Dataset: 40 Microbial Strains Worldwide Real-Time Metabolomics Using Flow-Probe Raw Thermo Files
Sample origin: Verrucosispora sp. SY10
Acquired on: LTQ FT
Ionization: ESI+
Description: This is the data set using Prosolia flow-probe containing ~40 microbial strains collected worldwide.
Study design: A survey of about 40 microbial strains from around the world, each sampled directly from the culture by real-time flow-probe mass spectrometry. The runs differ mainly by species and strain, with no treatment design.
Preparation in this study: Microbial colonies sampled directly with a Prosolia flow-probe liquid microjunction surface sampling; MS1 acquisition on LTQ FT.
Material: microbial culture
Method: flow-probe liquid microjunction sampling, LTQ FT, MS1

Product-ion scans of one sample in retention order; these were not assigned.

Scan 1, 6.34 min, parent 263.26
182.03:100 182.90:26 190.33:4 190.86:12 203.02:15 204.03:8 204.97:21 218.95:11 220.04:10 220.98:11 221.92:6 224.04:4 227.06:10 232.91:20 233.93:24 235.00:23 236.05:8 241.75:12 244.18:16 244.99:88 246.03:28 247.16:17 248.16:11 248.92:6 250.42:3 253.08:5 253.96:86 254.87:47

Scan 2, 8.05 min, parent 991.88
486.00:30 607.05:31 648.03:42 648.99:29 810.04:27 819.14:44 819.76:48 829.06:24 859.08:54 860.05:66 860.99:62 870.97:56 871.91:32 873.23:76 885.17:25 917.26:28 924.72:31 929.83:38 930.81:81 931.98:27 947.19:32 960.05:34 961.15:33 961.73:25 969.69:26 972.24:100 973.20:88 974.19:60

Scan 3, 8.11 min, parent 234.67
102.83:3 165.94:9 174.86:100 190.01:4 191.95:8 192.91:8 205.97:7 207.02:9 215.98:13 216.93:46 218.03:10

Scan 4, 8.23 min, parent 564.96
223.02:18 283.04:16 304.99:9 361.12:11 377.07:12 385.10:28 394.98:14 395.96:12 403.05:12 411.02:17 418.00:9 433.06:13 445.10:16 450.05:9 460.94:9 474.11:10 475.00:10 478.05:13 503.04:21 504.98:31 505.90:100 520.15:30 521.06:18 530.11:37 531.14:12 545.98:91 547.07:89 548.15:17

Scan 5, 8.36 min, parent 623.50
281.01:46 298.98:46 454.05:23 455.03:22 463.06:22 491.10:20 492.02:39 509.90:94 519.95:39 523.21:23 536.11:23 538.04:49 539.03:42 539.98:21 549.98:26 555.01:25 562.00:23 562.94:38 563.80:90 564.96:23 576.90:23 578.11:44 579.00:41 580.07:27 593.24:21 604.13:75 605.10:100 606.04:63

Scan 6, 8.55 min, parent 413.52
301.09:22 352.64:19 353.23:19 354.13:16 366.95:14 368.15:15 369.16:10 370.98:15 382.08:11 382.94:41 383.90:49 385.02:17 391.63:13 392.18:12 392.76:25 393.41:20 394.10:20 395.12:100 396.15:39 397.14:18 398.14:23 399.17:19 399.94:14 401.21:14 403.18:25 403.94:42 404.60:34 405.18:15

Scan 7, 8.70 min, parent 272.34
158.98:6 181.95:14 190.95:55 191.56:6 194.98:6 199.84:6 201.02:6 210.99:15 211.97:25 212.99:12 213.97:6 215.00:5 227.00:13 228.00:8 229.03:7 233.08:5 236.98:11 241.93:34 242.57:9 243.13:8 244.04:5 250.72:5 253.05:13 253.97:87 254.89:59 256.01:6 263.02:100 263.83:19

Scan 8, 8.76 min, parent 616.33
444.96:3 485.05:4 525.00:4 525.94:6 527.01:5 533.07:3 534.37:4 535.14:4 543.05:11 544.07:6 548.99:4 554.96:11 556.03:19 557.13:100 558.12:35 568.94:5 570.00:7 571.01:12 571.95:6 572.97:7 580.04:3 585.23:9 586.04:6 586.61:6 587.23:4 596.96:17 597.98:29 599.00:20

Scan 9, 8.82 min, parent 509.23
306.09:23 328.99:83 330.11:12 347.05:92 348.02:14 364.08:15 389.08:7 418.00:7 418.99:10 426.97:12 427.95:8 445.21:7 447.93:14 448.97:30 449.99:10 460.97:6 463.12:9 464.13:12 465.04:8 465.96:7 475.14:100 476.18:20 477.82:13 478.46:15 479.24:26 490.02:28 491.10:92 492.09:28

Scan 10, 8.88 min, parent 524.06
180.87:11 181.97:18 272.07:17 353.03:100 353.86:15 377.06:12 392.01:14 419.99:16 432.91:16 433.97:61 434.90:37 443.09:78 443.69:22 463.00:75 463.94:70 464.95:41 477.96:15 479.02:48 480.05:34 481.00:21 493.12:15 493.62:15 494.30:42 496.00:15 505.03:84 506.01:89 507.09:67 515.25:18

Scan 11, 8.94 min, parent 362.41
191.05:9 192.99:21 201.03:5 207.00:11 208.01:8 210.00:8 272.03:17 272.99:8 281.16:82 301.12:9 302.08:8 303.01:15 316.97:9 318.09:9 319.00:13 320.08:8 325.17:5 327.22:6 329.18:12 331.39:10 332.02:6 333.09:9 343.04:95 344.01:100 344.99:72 346.08:13 352.40:8 353.13:12

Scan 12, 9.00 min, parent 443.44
272.03:35 296.89:28 313.05:11 345.02:10 353.07:29 354.01:12 359.03:16 360.00:11 362.04:100 362.81:31 375.07:10 376.05:15 381.96:15 382.91:42 383.98:22 396.98:10 397.95:18 399.06:54 400.01:33 401.01:13 413.02:20 413.97:19 424.05:35 425.01:67 426.09:57 427.07:14 434.10:26 434.87:11

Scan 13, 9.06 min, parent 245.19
142.84:11 154.84:12 166.96:5 178.99:6 183.96:7 184.84:42 185.83:8 186.94:4 197.96:21 199.06:5 201.02:5 201.97:6 202.86:8 203.91:3 208.98:5 214.12:7 214.86:5 215.98:8 217.00:8 217.99:5 223.81:6 226.03:25 226.94:100 227.92:17 235.24:7 236.01:4

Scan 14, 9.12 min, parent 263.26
85.92:10 131.92:45 132.94:52 134.03:8 172.95:10 175.03:12 181.90:100 182.50:11 190.81:25 202.93:23 204.92:22 217.06:10 218.04:9 219.03:14 221.00:15 224.00:11 226.99:15 232.26:8 232.96:16 234.03:19 235.06:23 243.99:23 244.95:85 245.96:27 246.94:9 253.37:11 253.97:83 254.70:14

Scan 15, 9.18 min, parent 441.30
229.06:15 230.05:17 261.01:13 277.08:8 278.02:17 278.97:35 294.04:10 313.01:10 315.21:10 320.99:16 338.99:8 343.04:21 350.97:13 362.96:22 365.10:17 380.05:15 380.88:100 381.98:17 382.93:12 396.06:26 397.04:28 398.14:19 399.09:10 412.07:10 422.11:50 423.06:82 424.12:50 425.13:11

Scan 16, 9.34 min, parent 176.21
59.77:47 115.86:33 129.92:23 156.94:100 157.95:75 158.94:16 159.81:8

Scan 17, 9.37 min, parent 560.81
219.03:58 377.08:20 391.11:34 392.12:28 393.10:42 399.12:28 404.14:15 406.09:21 407.13:21 408.06:18 415.11:15 429.02:20 429.99:21 440.99:31 456.94:16 471.00:25 499.02:21 499.96:30 500.98:31 501.93:15 515.07:17 516.07:48 517.05:40 518.07:16 541.20:48 542.12:100 543.07:98 544.20:33

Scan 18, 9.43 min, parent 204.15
87.95:4 94.83:4 112.76:16 115.90:7 135.85:3 136.87:5 142.85:100 143.98:10 144.99:3 158.02:11 160.03:4 160.91:9 161.95:4 173.90:6 175.01:10 176.04:4 177.04:10 184.89:48 185.99:19 187.05:6 188.02:6 191.82:4

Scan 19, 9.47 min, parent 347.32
135.95:5 179.91:7 184.90:100 185.99:5 191.00:3 191.98:10 192.88:28 193.96:7 194.90:6 196.81:8 203.04:8 207.02:24 208.00:6 219.07:8 226.05:5 227.02:37 234.99:8 287.02:9 299.00:6 302.03:5 303.09:5 304.09:7 304.87:18 317.05:11 318.01:5 328.08:22 328.98:38 330.09:23

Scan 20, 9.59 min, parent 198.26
137.89:25 152.04:3 152.92:7 153.85:19 155.01:16 168.98:5 170.04:4 171.01:4 178.95:100 179.94:27 180.94:54 181.92:5

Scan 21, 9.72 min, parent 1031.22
526.91:7 688.18:4 705.28:5 706.24:25 707.18:6 850.18:31 851.22:12 867.32:12 868.11:89 869.17:38 898.95:3 941.50:3 970.17:100 971.24:49 1012.27:23 1013.03:11 1013.63:8

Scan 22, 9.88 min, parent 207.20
122.81:35 146.94:5 148.95:12 161.99:6 162.94:9 164.04:4 164.99:5 176.95:6 178.08:6 179.06:13 187.97:8 189.02:100 189.96:35 190.94:5 198.40:5

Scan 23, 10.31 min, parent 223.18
162.88:24 164.85:6 176.96:4 177.96:6 192.96:6 194.02:3 195.02:9 203.97:4 204.82:100 205.82:30 206.96:5

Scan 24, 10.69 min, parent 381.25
190.83:43 201.00:12 212.76:31 214.01:12 219.01:31 222.90:17 226.01:23 227.01:15 230.00:11 234.96:18 238.99:11 253.07:13 260.04:20 261.14:13 291.04:10 306.11:11 320.19:13 321.01:91 321.95:37 336.03:25 337.08:14 338.08:14 338.97:47 345.76:13 351.98:16 362.08:52 362.99:100 364.02:87

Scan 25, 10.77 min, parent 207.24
122.81:14 146.92:6 148.88:10 150.97:3 164.08:3 165.06:5 176.87:3 178.06:3 178.96:9 180.02:4 188.06:3 188.93:100 189.90:33 191.00:3

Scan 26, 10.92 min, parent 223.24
162.85:17 164.85:10 177.94:5 178.93:3 180.96:4 194.07:5 194.94:7 196.00:5 204.01:4 204.83:100 205.83:42 206.95:9

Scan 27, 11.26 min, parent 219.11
116.85:4 158.89:100 160.07:3 160.91:6 174.84:5 176.07:13 177.00:28 186.98:3 188.65:5 190.90:7 199.97:4 200.89:24 202.02:9 203.03:21

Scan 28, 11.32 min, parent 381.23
192.90:10 219.13:35 223.06:10 234.86:8 242.01:9 244.90:9 251.09:10 261.03:13 266.05:12 291.00:9 298.06:9 306.06:8 312.99:10 319.87:22 320.96:100 322.98:10 335.99:31 337.18:21 338.02:14 338.98:24 344.83:8 351.19:19 362.00:56 362.99:71 363.98:59 365.06:17 370.98:12 372.52:9

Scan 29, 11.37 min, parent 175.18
59.76:46 113.92:3 115.85:35 129.91:25 156.93:100 157.93:73 158.91:7

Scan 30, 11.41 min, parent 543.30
320.97:21 338.90:12 363.05:51 380.96:88 382.03:20 411.05:13 412.00:12 414.13:14 422.05:15 423.05:42 446.47:13 451.99:11 452.97:31 453.96:15 455.94:58 456.92:27 461.03:19 481.95:25 483.00:100 483.96:55 484.99:11 498.04:21 499.05:28 500.17:19 513.26:29 524.01:63 525.09:87 526.01:41

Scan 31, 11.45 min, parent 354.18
173.90:6 263.00:4 272.02:12 272.91:8 294.01:3 334.96:4 336.02:11 337.04:100 338.02:15

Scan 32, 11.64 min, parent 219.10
132.82:4 157.92:4 158.85:100 159.93:3 160.84:6 172.84:4 174.88:9 175.93:7 176.93:31 188.86:10 190.89:3 191.87:6 197.32:6 199.96:11 200.85:49 201.98:14 203.00:17 204.00:4 209.35:4 210.17:3

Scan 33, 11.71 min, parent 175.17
59.76:42 115.84:31 129.92:22 156.95:100 157.93:71 158.94:7

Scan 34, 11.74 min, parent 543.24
320.96:14 363.03:41 371.05:16 372.94:10 381.02:83 382.09:10 414.11:9 422.99:34 439.88:10 444.95:10 446.12:14 452.99:20 454.15:11 455.95:72 456.98:23 460.40:9 481.99:37 482.98:75 483.96:63 496.16:10 498.10:21 499.05:27 500.04:15 511.90:20 512.83:14 524.09:63 525.10:100 526.08:40

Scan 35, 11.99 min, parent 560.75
338.93:22 440.92:77 469.90:26 470.93:51 478.84:27 479.91:26 499.25:55 500.04:70 501.00:100 513.98:22 514.94:38 515.98:26 519.95:24 520.95:31 529.40:91 530.28:93 531.06:61 531.58:21 536.11:28 537.82:25 539.00:41 540.00:46 541.07:62 542.02:39 543.03:56 544.21:38 545.33:23 550.49:32

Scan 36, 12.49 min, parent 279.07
176.94:49 200.94:33 203.01:16 217.99:9 218.82:91 220.91:19 230.99:8 234.14:11 235.04:15 236.09:9 236.83:21 242.04:5 243.14:5 248.76:32 250.01:15 251.04:15 257.58:18 260.10:38 261.01:100 262.02:27 267.04:5 269.24:32 270.05:13
